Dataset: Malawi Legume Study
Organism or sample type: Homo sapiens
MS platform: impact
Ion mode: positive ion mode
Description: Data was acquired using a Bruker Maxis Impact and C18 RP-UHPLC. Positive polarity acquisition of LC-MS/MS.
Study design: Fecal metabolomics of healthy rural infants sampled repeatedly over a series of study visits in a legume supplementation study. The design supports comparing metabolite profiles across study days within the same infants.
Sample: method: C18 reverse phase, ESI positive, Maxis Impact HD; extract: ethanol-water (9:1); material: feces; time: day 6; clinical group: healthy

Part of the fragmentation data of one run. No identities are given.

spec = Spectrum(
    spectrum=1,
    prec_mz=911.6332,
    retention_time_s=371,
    moz=np.array([77.061, 174.796, 213.111, 271.141, 338.715, 357.111, 363.123, 476.144, 518.380, 653.628, 907.677, 907.727, 908.400, 911.635]),
    abundance=np.array([4, 4, 4, 5, 5, 6, 8, 4, 4, 4, 4, 4, 4, 100])
)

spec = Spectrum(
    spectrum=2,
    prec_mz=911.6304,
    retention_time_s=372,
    moz=np.array([117.081, 158.045, 209.051, 257.164, 318.067, 337.107, 386.318, 502.165, 570.289, 629.273, 645.257, 838.036, 907.706, 911.634]),
    abundance=np.array([4, 4, 5, 4, 5, 5, 6, 7, 5, 6, 8, 6, 4, 100])
)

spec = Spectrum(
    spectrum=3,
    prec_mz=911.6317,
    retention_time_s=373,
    moz=np.array([135.002, 317.070, 324.099, 489.415, 541.991, 613.301, 614.302, 717.431, 756.900, 797.916, 837.056, 875.020, 898.292, 911.634]),
    abundance=np.array([7, 7, 7, 7, 8, 12, 8, 7, 8, 7, 7, 7, 8, 100])
)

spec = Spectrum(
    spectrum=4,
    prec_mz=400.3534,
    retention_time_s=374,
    moz=np.array([85.029, 119.088, 120.083, 180.002, 239.089, 239.253, 259.061, 267.041, 296.793, 341.272, 377.011, 382.331, 383.306, 398.332]),
    abundance=np.array([100, 16, 16, 13, 13, 20, 14, 14, 23, 25, 19, 42, 15, 54])
)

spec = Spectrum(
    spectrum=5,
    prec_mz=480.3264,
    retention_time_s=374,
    moz=np.array([98.985, 140.067, 205.191, 286.768, 308.299, 309.297, 337.273, 339.250, 339.293, 340.292, 359.038, 419.204, 462.309, 478.301]),
    abundance=np.array([7, 11, 5, 5, 17, 8, 5, 7, 100, 26, 5, 5, 7, 10])
)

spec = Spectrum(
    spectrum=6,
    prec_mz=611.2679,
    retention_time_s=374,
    moz=np.array([146.059, 147.063, 202.080, 279.152, 281.165, 310.233, 311.134, 313.152, 325.157, 326.155, 465.239, 475.217, 500.245, 508.201]),
    abundance=np.array([21, 12, 64, 11, 16, 10, 29, 100, 78, 14, 14, 14, 10, 13])
)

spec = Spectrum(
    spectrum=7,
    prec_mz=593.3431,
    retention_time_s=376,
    moz=np.array([180.103, 181.105, 273.161, 299.142, 300.141, 301.155, 302.157, 303.171, 304.174, 343.166, 344.171, 466.237, 467.240, 591.318]),
    abundance=np.array([48, 9, 8, 16, 9, 100, 27, 37, 10, 44, 13, 15, 9, 50])
)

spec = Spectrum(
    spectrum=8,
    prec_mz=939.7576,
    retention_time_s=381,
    moz=np.array([321.211, 339.222, 340.226, 345.238, 357.232, 358.235, 375.243, 376.247, 639.489, 640.492, 641.495]),
    abundance=np.array([6, 36, 6, 18, 43, 8, 20, 4, 100, 37, 8])
)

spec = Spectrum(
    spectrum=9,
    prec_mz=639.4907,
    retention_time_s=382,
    moz=np.array([321.208, 322.207, 339.220, 340.221, 357.232, 358.239, 361.229, 375.242, 376.247, 495.492, 636.364, 636.401, 637.384, 639.490]),
    abundance=np.array([14, 3, 100, 13, 83, 16, 3, 34, 8, 2, 4, 3, 3, 98])
)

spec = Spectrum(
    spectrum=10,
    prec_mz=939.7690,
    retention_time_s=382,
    moz=np.array([321.210, 339.221, 340.225, 345.240, 357.232, 358.236, 359.235, 375.243, 376.250, 639.489, 640.491, 641.493, 643.478]),
    abundance=np.array([10, 35, 5, 12, 40, 11, 3, 20, 3, 100, 29, 12, 2])
)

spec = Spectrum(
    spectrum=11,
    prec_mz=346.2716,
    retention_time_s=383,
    moz=np.array([76.041, 123.082, 127.114, 133.093, 136.006, 149.112, 166.086, 273.132, 285.171, 286.092, 326.279, 327.273, 330.279, 346.274]),
    abundance=np.array([9, 10, 7, 7, 6, 6, 6, 6, 6, 9, 9, 9, 7, 100])
)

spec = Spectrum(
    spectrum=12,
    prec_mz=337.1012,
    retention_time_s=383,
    moz=np.array([109.075, 125.081, 184.085, 218.046, 247.113, 277.178, 301.157, 315.145, 319.253, 319.312, 321.211, 322.238, 335.162, 337.105]),
    abundance=np.array([2, 2, 2, 2, 2, 2, 2, 2, 2, 4, 2, 3, 2, 100])
)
